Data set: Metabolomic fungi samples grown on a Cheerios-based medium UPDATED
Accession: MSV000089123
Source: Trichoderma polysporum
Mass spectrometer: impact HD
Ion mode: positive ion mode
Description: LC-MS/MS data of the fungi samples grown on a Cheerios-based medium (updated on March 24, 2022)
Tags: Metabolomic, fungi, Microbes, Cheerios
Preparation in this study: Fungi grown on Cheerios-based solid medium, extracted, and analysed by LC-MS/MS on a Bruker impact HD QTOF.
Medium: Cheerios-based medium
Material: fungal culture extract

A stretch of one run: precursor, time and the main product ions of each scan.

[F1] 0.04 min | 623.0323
268.984 <39>; 289.949 <37>; 331.953 <87>; 351.961 <71>; 353.955 <64>; 393.971 <217>; 413.979 <102>; 415.974 <79>; 455.985 <184>; 457.984 <64>; 475.993 <201>; 477.989 <373>; 478.992 <51>; 540.005 <934>; 541.004 <90>; 558.017 <286>; 623.032 <999>

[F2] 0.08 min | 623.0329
289.945 <72>; 290.925 <48>; 331.953 <116>; 351.962 <96>; 373.968 <39>; 393.971 <168>; 413.977 <126>; 415.969 <73>; 455.988 <201>; 457.984 <63>; 475.994 <197>; 477.990 <285>; 478.994 <42>; 540.006 <999>; 541.011 <73>; 558.014 <219>; 559.022 <46>; 623.033 <962>

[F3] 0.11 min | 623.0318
289.944 <65>; 311.945 <42>; 331.954 <65>; 333.950 <33>; 351.962 <60>; 393.972 <139>; 395.961 <37>; 413.976 <116>; 415.973 <106>; 455.989 <132>; 457.984 <51>; 475.991 <133>; 477.989 <323>; 478.988 <36>; 540.007 <709>; 541.006 <59>; 558.018 <250>; 623.032 <999>

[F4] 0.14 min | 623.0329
250.917 <41>; 289.942 <51>; 291.938 <47>; 331.957 <94>; 333.948 <50>; 351.963 <73>; 393.970 <188>; 413.977 <117>; 415.977 <141>; 455.986 <217>; 457.986 <132>; 475.992 <229>; 477.990 <393>; 540.005 <900>; 541.011 <101>; 558.019 <292>; 559.022 <53>; 623.032 <999>

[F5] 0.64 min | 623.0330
289.944 <66>; 331.956 <98>; 333.951 <42>; 351.961 <72>; 373.964 <56>; 393.970 <196>; 413.976 <69>; 415.972 <100>; 455.987 <201>; 457.986 <81>; 475.996 <183>; 477.990 <300>; 478.987 <46>; 540.007 <788>; 541.007 <95>; 558.016 <315>; 559.017 <46>; 623.033 <999>

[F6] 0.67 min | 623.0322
125.991 <51>; 289.944 <49>; 329.961 <56>; 331.952 <107>; 351.963 <93>; 393.969 <133>; 413.977 <163>; 415.973 <115>; 455.989 <136>; 457.983 <67>; 475.994 <152>; 477.992 <303>; 478.989 <69>; 540.005 <886>; 541.006 <154>; 558.016 <298>; 559.009 <49>; 623.033 <999>

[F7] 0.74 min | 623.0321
289.942 <51>; 331.954 <86>; 351.961 <66>; 353.958 <47>; 393.971 <148>; 413.979 <96>; 415.975 <100>; 455.984 <186>; 457.987 <42>; 475.994 <196>; 476.996 <55>; 477.989 <348>; 478.987 <45>; 540.005 <898>; 541.010 <95>; 558.015 <294>; 623.032 <999>

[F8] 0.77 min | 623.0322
289.942 <76>; 309.955 <52>; 331.956 <94>; 351.961 <94>; 353.954 <67>; 373.964 <46>; 393.972 <156>; 413.979 <144>; 415.973 <144>; 416.961 <50>; 455.989 <167>; 457.986 <46>; 475.995 <156>; 477.989 <383>; 540.006 <999>; 541.013 <78>; 558.015 <313>; 623.031 <945>

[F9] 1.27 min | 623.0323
125.992 <38>; 289.944 <64>; 329.959 <44>; 331.954 <82>; 351.961 <50>; 353.958 <40>; 373.961 <37>; 393.971 <169>; 413.974 <94>; 415.976 <74>; 455.986 <143>; 475.996 <209>; 477.991 <283>; 540.005 <815>; 541.014 <71>; 558.016 <283>; 623.031 <999>

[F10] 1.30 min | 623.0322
287.948 <37>; 289.944 <41>; 311.947 <39>; 331.952 <68>; 351.958 <85>; 353.954 <45>; 393.968 <170>; 413.978 <132>; 415.969 <119>; 455.987 <183>; 457.979 <50>; 475.992 <142>; 477.989 <305>; 540.005 <883>; 541.007 <84>; 558.016 <269>; 559.013 <57>; 623.030 <999>

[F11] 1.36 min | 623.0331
289.945 <42>; 290.928 <43>; 291.938 <37>; 331.953 <93>; 333.947 <35>; 351.959 <75>; 393.971 <179>; 413.976 <91>; 415.973 <87>; 455.988 <133>; 457.983 <37>; 475.993 <174>; 477.989 <298>; 478.997 <37>; 540.006 <758>; 541.004 <95>; 558.017 <310>; 623.031 <999>

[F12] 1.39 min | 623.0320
269.934 <45>; 274.926 <46>; 289.946 <52>; 290.926 <48>; 331.953 <78>; 393.971 <192>; 413.980 <109>; 415.971 <81>; 455.987 <154>; 457.986 <64>; 475.994 <222>; 477.991 <373>; 478.975 <51>; 540.005 <883>; 541.008 <108>; 558.018 <262>; 559.016 <60>; 623.031 <999>

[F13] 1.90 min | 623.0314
269.937 <46>; 289.942 <78>; 311.948 <46>; 331.957 <47>; 371.971 <41>; 393.970 <155>; 413.980 <119>; 415.976 <134>; 455.988 <178>; 457.977 <63>; 475.992 <152>; 477.989 <358>; 478.986 <64>; 540.004 <843>; 541.011 <109>; 558.017 <338>; 559.022 <47>; 623.032 <999>

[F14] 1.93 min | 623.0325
247.933 <39>; 287.950 <46>; 289.946 <76>; 291.938 <49>; 331.953 <73>; 351.960 <68>; 353.952 <41>; 393.971 <125>; 413.981 <140>; 415.976 <126>; 455.987 <108>; 475.993 <142>; 477.989 <266>; 540.007 <767>; 541.007 <66>; 558.015 <361>; 559.018 <63>; 623.030 <999>

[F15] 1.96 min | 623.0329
204.973 <42>; 287.949 <37>; 289.943 <68>; 331.951 <81>; 351.960 <67>; 393.971 <166>; 413.977 <148>; 415.973 <129>; 455.986 <156>; 457.984 <68>; 475.992 <176>; 477.990 <336>; 478.976 <40>; 540.006 <765>; 541.008 <85>; 558.014 <267>; 623.032 <999>

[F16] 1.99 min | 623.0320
269.936 <43>; 289.947 <66>; 331.954 <145>; 351.959 <52>; 393.970 <143>; 395.963 <48>; 413.976 <172>; 415.971 <77>; 455.986 <140>; 457.987 <45>; 475.991 <165>; 477.987 <302>; 478.991 <51>; 494.005 <37>; 540.007 <871>; 541.009 <80>; 558.018 <272>; 623.032 <999>

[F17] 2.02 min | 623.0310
125.989 <46>; 290.930 <43>; 291.938 <59>; 331.955 <100>; 351.956 <70>; 353.952 <42>; 393.969 <134>; 413.977 <147>; 415.970 <120>; 455.987 <242>; 456.994 <47>; 457.976 <46>; 475.991 <225>; 477.990 <312>; 540.006 <909>; 541.003 <84>; 558.015 <313>; 623.033 <999>

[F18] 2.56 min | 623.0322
287.945 <42>; 289.943 <55>; 329.964 <46>; 331.957 <94>; 391.982 <43>; 393.971 <166>; 413.979 <137>; 415.971 <110>; 455.987 <183>; 457.985 <52>; 475.995 <155>; 477.989 <284>; 540.005 <865>; 541.006 <87>; 558.017 <292>; 623.033 <999>

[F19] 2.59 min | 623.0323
125.992 <60>; 269.940 <49>; 289.941 <48>; 290.926 <48>; 331.954 <88>; 351.963 <94>; 353.956 <63>; 393.971 <224>; 413.981 <150>; 415.975 <160>; 455.988 <174>; 457.984 <92>; 475.993 <229>; 477.993 <245>; 540.007 <942>; 541.009 <142>; 558.015 <308>; 623.033 <999>

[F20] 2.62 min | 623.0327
290.930 <56>; 331.953 <94>; 349.968 <40>; 351.958 <81>; 353.956 <42>; 393.971 <183>; 395.970 <68>; 413.973 <69>; 415.974 <120>; 455.987 <99>; 475.993 <182>; 476.997 <43>; 477.990 <269>; 540.006 <853>; 541.005 <81>; 558.015 <264>; 559.021 <68>; 623.033 <999>

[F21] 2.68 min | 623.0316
125.991 <46>; 269.935 <39>; 289.946 <43>; 309.953 <44>; 331.954 <114>; 351.960 <47>; 393.970 <147>; 413.977 <122>; 415.971 <149>; 455.986 <152>; 475.994 <192>; 477.988 <265>; 540.005 <850>; 541.010 <137>; 558.016 <304>; 559.010 <41>; 623.030 <999>

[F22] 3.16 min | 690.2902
197.076 <107>; 209.076 <107>; 228.079 <69>; 276.995 <73>; 292.120 <176>; 318.097 <501>; 319.106 <79>; 329.156 <76>; 354.984 <72>; 367.131 <109>; 367.176 <87>; 369.156 <167>; 371.071 <104>; 386.087 <100>; 388.105 <240>; 389.121 <94>; 403.192 <81>; 690.289 <999>

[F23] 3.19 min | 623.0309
245.938 <43>; 247.935 <49>; 287.944 <41>; 289.950 <41>; 329.958 <41>; 331.956 <93>; 351.959 <94>; 393.974 <154>; 395.971 <46>; 413.972 <96>; 415.973 <136>; 455.989 <118>; 475.995 <163>; 477.989 <240>; 540.007 <714>; 541.006 <103>; 558.018 <284>; 623.033 <999>

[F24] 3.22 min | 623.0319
289.944 <46>; 331.954 <68>; 351.959 <52>; 353.958 <48>; 393.973 <188>; 413.983 <88>; 415.969 <120>; 455.982 <133>; 457.983 <73>; 475.991 <134>; 477.989 <292>; 540.006 <840>; 541.014 <89>; 558.018 <244>; 623.032 <999>

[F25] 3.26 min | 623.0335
125.991 <48>; 269.936 <50>; 289.944 <57>; 331.955 <74>; 351.960 <79>; 393.972 <182>; 413.979 <61>; 415.972 <103>; 455.985 <170>; 457.980 <49>; 475.994 <175>; 477.989 <265>; 540.007 <720>; 541.006 <92>; 558.017 <283>; 623.033 <999>

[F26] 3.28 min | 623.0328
125.991 <47>; 245.938 <49>; 269.939 <51>; 289.943 <64>; 331.954 <80>; 351.959 <88>; 393.971 <218>; 413.976 <119>; 415.976 <169>; 455.990 <176>; 457.980 <56>; 475.994 <191>; 477.992 <387>; 478.987 <60>; 540.007 <999>; 541.011 <134>; 558.019 <390>; 623.034 <963>

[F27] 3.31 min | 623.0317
289.944 <90>; 290.928 <61>; 331.956 <107>; 351.960 <95>; 373.965 <51>; 393.973 <167>; 395.965 <53>; 413.975 <172>; 415.972 <134>; 455.984 <142>; 457.988 <69>; 475.992 <241>; 476.985 <49>; 477.988 <360>; 540.005 <981>; 541.004 <110>; 558.016 <352>; 623.031 <999>

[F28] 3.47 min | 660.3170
123.043 <74>; 209.080 <71>; 249.109 <42>; 255.120 <38>; 279.120 <36>; 295.149 <68>; 318.095 <150>; 323.151 <33>; 325.166 <36>; 329.157 <47>; 341.154 <51>; 367.168 <34>; 369.197 <45>; 371.171 <32>; 372.111 <78>; 372.197 <47>; 381.181 <38>; 660.318 <999>

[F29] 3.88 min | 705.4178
136.076 <480>; 137.080 <36>; 199.144 <32>; 277.156 <16>; 291.134 <999>; 292.137 <177>; 293.139 <16>; 362.206 <25>; 376.224 <69>; 377.227 <14>; 404.219 <703>; 405.222 <155>; 406.221 <17>; 489.271 <476>; 490.273 <139>; 491.278 <29>; 602.358 <28>; 603.359 <15>

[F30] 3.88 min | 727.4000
115.071 <13>; 137.058 <15>; 197.079 <20>; 209.078 <17>; 223.097 <16>; 255.117 <21>; 385.183 <13>; 444.217 <14>; 491.270 <16>; 529.266 <57>; 530.260 <16>; 596.346 <30>; 624.327 <30>; 641.357 <36>; 642.347 <432>; 643.350 <134>; 644.348 <22>; 727.400 <999>

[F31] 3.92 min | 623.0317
123.041 <44>; 197.079 <58>; 289.944 <70>; 331.953 <85>; 349.964 <51>; 351.960 <63>; 391.984 <45>; 393.971 <136>; 413.979 <93>; 415.973 <99>; 455.988 <114>; 475.992 <153>; 477.989 <169>; 478.988 <50>; 540.006 <768>; 541.016 <82>; 558.018 <276>; 623.031 <999>

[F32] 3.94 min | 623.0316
123.041 <62>; 197.079 <87>; 209.079 <86>; 267.121 <59>; 289.949 <67>; 331.952 <139>; 333.949 <62>; 351.960 <83>; 393.972 <203>; 413.979 <107>; 415.969 <94>; 455.987 <158>; 475.996 <229>; 477.991 <321>; 540.006 <868>; 541.010 <110>; 558.019 <364>; 623.033 <999>

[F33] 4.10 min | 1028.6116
136.075 <39>; 291.134 <149>; 404.218 <261>; 405.220 <74>; 406.222 <35>; 489.271 <954>; 490.271 <273>; 491.276 <61>; 602.353 <441>; 603.356 <122>; 687.407 <999>; 688.411 <400>; 689.411 <67>; 800.491 <200>; 801.495 <132>; 802.495 <43>; 887.521 <72>; 888.525 <55>

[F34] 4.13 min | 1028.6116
136.075 <27>; 291.134 <149>; 404.219 <317>; 405.221 <61>; 489.272 <999>; 490.275 <276>; 491.273 <44>; 602.354 <484>; 603.358 <150>; 604.362 <37>; 687.409 <961>; 688.413 <426>; 689.415 <84>; 800.491 <205>; 801.497 <91>; 802.496 <29>; 887.525 <82>; 888.526 <46>

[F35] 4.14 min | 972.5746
136.076 <45>; 291.135 <177>; 404.219 <390>; 405.223 <90>; 489.271 <999>; 490.275 <300>; 588.340 <154>; 589.346 <45>; 602.355 <341>; 603.361 <109>; 673.391 <240>; 674.397 <89>; 687.409 <568>; 688.411 <237>; 689.416 <45>; 786.477 <181>; 787.478 <69>; 873.513 <83>

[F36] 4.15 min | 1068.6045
1008.573 <999>; 1009.577 <550>; 1010.578 <165>; 1011.578 <48>; 1050.599 <16>; 1068.606 <153>

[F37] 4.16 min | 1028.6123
136.076 <25>; 291.134 <140>; 292.139 <25>; 404.218 <373>; 405.221 <82>; 489.271 <999>; 490.274 <265>; 491.280 <46>; 602.355 <469>; 603.357 <147>; 604.361 <31>; 687.408 <896>; 688.411 <360>; 689.415 <89>; 800.492 <176>; 801.494 <90>; 887.522 <72>; 888.525 <39>

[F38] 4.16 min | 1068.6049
195.099 <14>; 197.080 <18>; 253.100 <10>; 255.126 <12>; 381.189 <11>; 489.273 <10>; 497.262 <13>; 1008.573 <999>; 1009.576 <590>; 1010.585 <167>; 1011.578 <31>; 1012.577 <11>; 1068.603 <157>

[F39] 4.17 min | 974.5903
291.133 <157>; 404.217 <393>; 405.221 <92>; 489.270 <999>; 490.274 <365>; 491.278 <60>; 588.339 <327>; 589.343 <116>; 602.353 <209>; 603.358 <70>; 673.391 <657>; 674.394 <245>; 675.403 <56>; 687.407 <359>; 688.411 <159>; 786.476 <217>; 787.480 <113>; 873.512 <108>

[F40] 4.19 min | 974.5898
291.134 <163>; 292.140 <45>; 404.219 <382>; 405.222 <93>; 489.271 <999>; 490.274 <278>; 491.276 <54>; 588.338 <479>; 589.343 <167>; 602.355 <69>; 673.392 <742>; 674.394 <336>; 675.402 <65>; 687.408 <126>; 688.411 <66>; 786.478 <175>; 787.477 <99>; 873.506 <92>

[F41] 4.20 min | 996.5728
113.062 <20>; 123.081 <32>; 135.079 <19>; 195.100 <23>; 202.052 <30>; 253.109 <26>; 255.117 <34>; 311.152 <20>; 355.193 <24>; 399.198 <28>; 489.271 <27>; 490.262 <265>; 491.254 <52>; 492.268 <26>; 511.220 <22>; 577.236 <18>; 994.558 <999>; 996.570 <745>

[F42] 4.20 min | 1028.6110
136.077 <60>; 291.133 <161>; 404.217 <290>; 405.226 <42>; 489.271 <980>; 490.273 <335>; 491.274 <40>; 602.356 <497>; 603.358 <143>; 687.408 <999>; 688.410 <383>; 689.414 <75>; 800.492 <237>; 801.495 <82>; 887.517 <115>; 888.519 <51>; 1026.583 <117>; 1028.598 <36>

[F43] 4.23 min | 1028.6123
136.076 <42>; 291.134 <137>; 404.218 <313>; 405.220 <80>; 489.271 <999>; 490.274 <266>; 491.277 <36>; 602.356 <442>; 603.359 <176>; 604.360 <30>; 687.408 <910>; 688.411 <321>; 689.416 <67>; 800.493 <165>; 801.492 <70>; 887.523 <91>; 888.518 <38>; 1026.583 <162>

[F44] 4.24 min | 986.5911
136.076 <39>; 291.135 <176>; 292.138 <25>; 376.223 <26>; 404.218 <371>; 405.221 <89>; 489.271 <999>; 490.274 <286>; 491.277 <51>; 602.355 <443>; 603.359 <161>; 687.408 <858>; 688.411 <341>; 689.415 <70>; 800.493 <171>; 801.495 <87>; 802.498 <24>; 887.521 <38>

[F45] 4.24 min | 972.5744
291.133 <212>; 376.224 <75>; 404.219 <410>; 405.219 <83>; 489.271 <999>; 490.275 <309>; 491.277 <81>; 588.340 <170>; 589.347 <87>; 602.357 <255>; 603.358 <175>; 673.393 <438>; 674.397 <197>; 687.409 <194>; 688.413 <119>; 786.473 <153>; 787.476 <67>; 873.510 <59>

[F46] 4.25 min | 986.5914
136.076 <32>; 291.134 <157>; 292.137 <26>; 404.219 <360>; 405.221 <85>; 489.271 <999>; 490.274 <272>; 491.277 <49>; 602.355 <477>; 603.358 <170>; 604.361 <28>; 687.408 <948>; 688.412 <383>; 689.414 <83>; 800.492 <208>; 801.497 <102>; 802.498 <25>; 887.524 <37>

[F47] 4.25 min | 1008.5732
404.220 <11>; 489.270 <15>; 490.278 <9>; 513.279 <7>; 602.356 <10>; 687.409 <15>; 688.411 <7>; 1008.573 <999>

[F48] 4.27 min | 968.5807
136.074 <53>; 291.134 <189>; 404.220 <423>; 405.221 <52>; 489.272 <999>; 490.273 <286>; 588.341 <157>; 602.354 <354>; 603.358 <121>; 673.392 <240>; 674.399 <46>; 687.408 <703>; 688.412 <236>; 689.413 <57>; 786.477 <77>; 800.492 <118>; 801.503 <43>; 873.502 <47>

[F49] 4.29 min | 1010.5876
513.784 <13>; 514.284 <7>; 687.404 <9>; 1008.573 <685>; 1010.588 <999>

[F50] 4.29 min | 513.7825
136.075 <82>; 320.166 <76>; 349.184 <122>; 405.727 <133>; 440.240 <83>; 449.242 <130>; 449.742 <93>; 488.766 <105>; 489.772 <215>; 490.276 <84>; 497.770 <110>; 498.775 <212>; 499.278 <173>; 503.768 <372>; 504.267 <138>; 504.779 <255>; 505.281 <114>; 513.781 <999>

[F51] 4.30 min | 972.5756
136.075 <31>; 291.134 <146>; 292.136 <25>; 404.219 <361>; 405.221 <78>; 489.271 <999>; 490.274 <270>; 491.277 <43>; 602.355 <435>; 603.359 <161>; 604.363 <24>; 673.392 <28>; 687.408 <820>; 688.411 <335>; 689.414 <74>; 786.476 <207>; 787.481 <89>; 873.507 <35>

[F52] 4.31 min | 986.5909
136.075 <39>; 291.134 <179>; 376.225 <30>; 404.219 <380>; 405.222 <102>; 489.271 <999>; 490.275 <277>; 491.277 <44>; 602.355 <440>; 603.359 <152>; 604.361 <28>; 687.408 <788>; 688.411 <294>; 689.414 <63>; 800.491 <130>; 801.495 <70>; 887.521 <60>; 888.525 <31>

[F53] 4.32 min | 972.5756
136.076 <38>; 291.134 <183>; 376.225 <31>; 404.219 <353>; 405.222 <94>; 489.271 <999>; 490.275 <273>; 491.278 <46>; 588.336 <35>; 602.355 <462>; 603.358 <156>; 673.391 <51>; 687.408 <778>; 688.411 <322>; 689.413 <70>; 786.476 <185>; 787.480 <89>; 873.509 <31>

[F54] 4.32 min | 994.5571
316.287 <5>; 440.250 <10>; 489.273 <15>; 490.271 <9>; 602.353 <5>; 603.364 <5>; 687.409 <10>; 689.415 <8>; 964.554 <15>; 965.550 <11>; 994.558 <999>

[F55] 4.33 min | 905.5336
136.076 <78>; 291.134 <281>; 292.136 <68>; 376.221 <30>; 404.218 <506>; 405.222 <86>; 470.262 <25>; 489.271 <999>; 490.274 <331>; 491.283 <51>; 602.356 <401>; 603.357 <141>; 604.358 <31>; 687.407 <497>; 688.410 <206>; 689.413 <37>; 800.494 <41>; 801.500 <22>

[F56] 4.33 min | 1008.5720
137.057 <12>; 169.085 <9>; 211.095 <10>; 291.137 <15>; 316.283 <9>; 404.222 <21>; 489.273 <70>; 490.274 <26>; 491.276 <11>; 602.353 <19>; 603.366 <11>; 687.408 <45>; 688.409 <38>; 689.417 <23>; 721.398 <12>; 800.493 <10>; 801.499 <14>; 1008.573 <999>

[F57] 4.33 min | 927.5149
73.066 <31>; 123.039 <59>; 137.056 <45>; 197.076 <39>; 223.090 <31>; 251.126 <35>; 255.117 <31>; 316.285 <34>; 325.164 <38>; 353.189 <41>; 381.190 <29>; 399.207 <31>; 455.238 <29>; 471.222 <42>; 481.196 <30>; 511.256 <32>; 909.491 <32>; 927.515 <999>

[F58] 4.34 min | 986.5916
136.075 <49>; 291.135 <184>; 376.223 <30>; 404.219 <414>; 405.220 <87>; 489.271 <999>; 490.275 <284>; 491.277 <50>; 602.356 <477>; 603.358 <177>; 604.362 <39>; 687.409 <867>; 688.411 <349>; 689.411 <76>; 800.495 <165>; 801.496 <75>; 887.524 <80>; 888.525 <34>

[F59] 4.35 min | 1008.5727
121.061 <7>; 255.125 <6>; 291.133 <7>; 355.193 <8>; 404.221 <20>; 489.270 <56>; 490.273 <35>; 491.273 <8>; 523.257 <12>; 602.360 <21>; 603.357 <16>; 687.411 <33>; 688.408 <27>; 708.375 <8>; 800.484 <7>; 801.494 <9>; 1006.549 <8>; 1008.573 <999>

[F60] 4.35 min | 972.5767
136.076 <24>; 291.134 <141>; 404.219 <308>; 405.222 <79>; 489.271 <908>; 490.275 <252>; 491.277 <51>; 588.339 <533>; 589.342 <172>; 590.346 <50>; 673.392 <999>; 674.396 <382>; 675.397 <75>; 786.477 <214>; 787.481 <96>; 788.487 <26>; 873.508 <41>; 874.515 <24>

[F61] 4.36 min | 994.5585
489.271 <5>; 964.543 <10>; 965.550 <7>; 994.558 <999>

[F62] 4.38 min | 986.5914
136.075 <36>; 291.134 <156>; 292.137 <29>; 404.219 <368>; 405.221 <91>; 489.272 <999>; 490.274 <278>; 491.277 <43>; 602.356 <406>; 603.359 <157>; 604.361 <27>; 687.408 <788>; 688.411 <299>; 689.414 <65>; 800.494 <166>; 801.496 <68>; 887.524 <110>; 888.526 <57>

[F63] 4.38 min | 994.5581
137.055 <8>; 355.197 <16>; 405.216 <8>; 440.251 <11>; 454.264 <10>; 489.272 <17>; 490.273 <18>; 491.274 <15>; 603.361 <8>; 604.358 <14>; 687.409 <9>; 688.410 <14>; 689.413 <20>; 964.546 <12>; 965.549 <10>; 990.556 <11>; 991.544 <11>; 994.558 <999>

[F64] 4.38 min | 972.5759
291.134 <159>; 404.219 <351>; 405.223 <117>; 489.271 <999>; 490.274 <300>; 491.277 <98>; 588.339 <404>; 589.343 <137>; 602.353 <112>; 603.359 <50>; 673.391 <647>; 674.395 <239>; 687.407 <201>; 688.413 <113>; 786.477 <135>; 787.482 <60>; 800.493 <47>; 873.510 <52>

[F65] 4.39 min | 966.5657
136.076 <42>; 149.071 <41>; 291.134 <197>; 292.138 <24>; 376.223 <31>; 404.219 <433>; 405.222 <94>; 406.226 <17>; 478.304 <18>; 489.271 <999>; 490.275 <289>; 491.277 <46>; 602.356 <364>; 603.359 <120>; 604.361 <32>; 687.408 <400>; 688.411 <165>; 689.415 <35>

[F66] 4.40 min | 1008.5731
165.094 <10>; 211.092 <8>; 291.133 <10>; 355.197 <16>; 404.220 <30>; 440.257 <12>; 454.263 <12>; 489.276 <33>; 490.276 <27>; 602.357 <28>; 603.365 <13>; 687.408 <47>; 688.412 <37>; 689.414 <11>; 738.416 <9>; 887.504 <7>; 1005.525 <10>; 1008.574 <999>

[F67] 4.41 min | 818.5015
136.076 <174>; 199.143 <22>; 291.134 <536>; 292.137 <82>; 362.206 <24>; 376.222 <53>; 404.219 <692>; 405.222 <155>; 406.222 <18>; 489.271 <999>; 490.275 <289>; 491.277 <45>; 602.355 <193>; 603.359 <78>; 604.361 <17>; 687.408 <136>; 688.411 <53>; 689.413 <17>

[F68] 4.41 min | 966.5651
136.075 <58>; 149.071 <49>; 291.134 <228>; 355.194 <39>; 376.224 <36>; 404.218 <475>; 405.220 <104>; 440.252 <30>; 489.271 <999>; 490.274 <333>; 491.278 <53>; 602.356 <350>; 603.357 <124>; 604.361 <28>; 687.406 <423>; 688.409 <123>; 689.416 <41>; 800.497 <23>

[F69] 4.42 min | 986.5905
136.074 <36>; 291.134 <149>; 292.137 <27>; 404.218 <328>; 405.221 <90>; 489.271 <999>; 490.274 <259>; 491.276 <31>; 602.354 <400>; 603.359 <156>; 604.360 <33>; 687.407 <875>; 688.410 <331>; 689.414 <75>; 800.492 <167>; 801.493 <80>; 887.523 <69>; 888.524 <36>

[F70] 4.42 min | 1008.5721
123.042 <10>; 195.099 <7>; 355.198 <9>; 398.247 <8>; 404.213 <5>; 440.252 <8>; 473.270 <5>; 489.272 <30>; 490.277 <8>; 602.352 <14>; 653.362 <6>; 687.408 <15>; 688.412 <10>; 689.410 <7>; 801.490 <6>; 823.481 <5>; 909.469 <6>; 1008.572 <999>

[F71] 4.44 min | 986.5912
136.076 <36>; 291.135 <147>; 292.137 <25>; 404.218 <350>; 405.222 <82>; 489.271 <999>; 490.274 <269>; 491.276 <49>; 602.355 <485>; 603.358 <176>; 604.360 <36>; 687.407 <917>; 688.411 <365>; 689.413 <78>; 800.492 <209>; 801.495 <89>; 887.525 <57>; 888.527 <32>

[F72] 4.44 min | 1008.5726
489.272 <6>; 512.778 <5>; 687.408 <6>; 978.563 <6>; 1008.573 <999>

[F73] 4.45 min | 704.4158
169.133 <242>; 197.129 <369>; 199.107 <220>; 270.145 <493>; 299.173 <158>; 300.192 <905>; 301.196 <160>; 318.301 <366>; 355.198 <999>; 356.203 <194>; 371.228 <117>; 384.221 <173>; 440.252 <677>; 454.266 <178>; 512.777 <162>; 653.361 <343>; 654.366 <131>; 669.394 <137>

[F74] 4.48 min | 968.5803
136.075 <36>; 291.135 <171>; 292.137 <27>; 355.198 <18>; 376.223 <20>; 404.219 <359>; 405.222 <84>; 489.271 <999>; 490.274 <265>; 491.277 <45>; 602.355 <455>; 603.358 <164>; 604.362 <27>; 687.408 <771>; 688.411 <299>; 689.413 <70>; 800.492 <106>; 801.494 <48>
